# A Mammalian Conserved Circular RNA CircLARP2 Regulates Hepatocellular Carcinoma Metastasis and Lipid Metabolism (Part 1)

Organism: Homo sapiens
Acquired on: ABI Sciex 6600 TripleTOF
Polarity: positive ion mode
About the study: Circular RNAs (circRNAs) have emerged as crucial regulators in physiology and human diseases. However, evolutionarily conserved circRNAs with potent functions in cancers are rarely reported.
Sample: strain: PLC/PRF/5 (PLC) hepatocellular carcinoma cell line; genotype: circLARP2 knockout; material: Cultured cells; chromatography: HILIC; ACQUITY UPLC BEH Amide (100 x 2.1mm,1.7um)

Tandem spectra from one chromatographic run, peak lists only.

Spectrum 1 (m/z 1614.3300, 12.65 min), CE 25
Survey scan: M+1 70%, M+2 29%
86.0968  36
184.0729  999
185.0765  57
800.6514  58
801.6553  56

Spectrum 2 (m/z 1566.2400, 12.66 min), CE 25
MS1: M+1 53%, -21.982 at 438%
86.0968  205
146.9812  100
184.0730  466
185.0760  43
652.5993  717
653.6027  636
776.5916  794
777.5948  811
835.6646  832
836.6681  999
1566.2389  44

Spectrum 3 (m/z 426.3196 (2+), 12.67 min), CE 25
86.0966  26
95.0858  16
180.9567  23
184.0721  25
198.9673  40
216.9790  18
240.0298  33
243.6367  28
258.0405  15
264.2686  77
411.3152  20
417.3139  271
417.8157  132
426.3187  999
446.8307  67
447.3336  39
456.3484  16
528.3138  25

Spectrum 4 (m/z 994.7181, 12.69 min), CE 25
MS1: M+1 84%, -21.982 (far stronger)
184.0727  6
832.6616  7
994.7133  999

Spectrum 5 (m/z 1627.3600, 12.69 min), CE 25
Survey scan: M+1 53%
86.0968  32
184.0729  999
185.0765  57
813.6827  41
814.6860  41

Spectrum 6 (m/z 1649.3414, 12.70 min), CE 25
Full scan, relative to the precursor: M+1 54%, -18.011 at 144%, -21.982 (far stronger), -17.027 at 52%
86.0968  239
146.9815  100
184.0730  86
198.0886  80
652.5989  860
653.6024  628
776.5911  907
777.5944  732
835.6643  999
836.6672  935
837.6726  24
1649.3389  55

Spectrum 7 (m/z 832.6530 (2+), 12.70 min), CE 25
86.0968  115
104.1073  28
184.0729  999
264.2683  27
390.3718  35
441.3350  37
517.8513  87
612.6064  226
613.6089  47
630.6176  193
631.6215  37
792.5577  49
803.1201  162
803.6184  96
832.6570  790
916.5474  27
975.6221  265
976.6256  64

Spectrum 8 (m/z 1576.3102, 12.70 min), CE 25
86.0968  32
184.0729  999
185.0765  74
762.6349  47
763.6378  39

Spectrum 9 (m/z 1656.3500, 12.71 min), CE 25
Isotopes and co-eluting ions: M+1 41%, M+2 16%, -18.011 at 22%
86.0968  37
104.1072  21
184.0728  999
185.0765  58
813.6824  25
814.6859  24
842.6616  46
843.6648  50

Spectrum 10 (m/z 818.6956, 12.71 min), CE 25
86.0968  38
184.0729  999
185.0765  246
186.0775  109

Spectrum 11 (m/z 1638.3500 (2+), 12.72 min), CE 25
86.0968  87
104.1072  85
184.0729  999
185.0766  52
198.0887  100
652.5984  36
776.5907  65
777.5935  45
813.6845  46
814.6866  37
824.6588  62
825.1667  45
825.6597  71
835.6652  90
836.6655  58
1231.5121  41
1232.0066  44
1638.3322  104

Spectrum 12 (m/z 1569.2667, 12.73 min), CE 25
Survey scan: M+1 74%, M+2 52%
86.0967  26
184.0730  999
813.6827  72
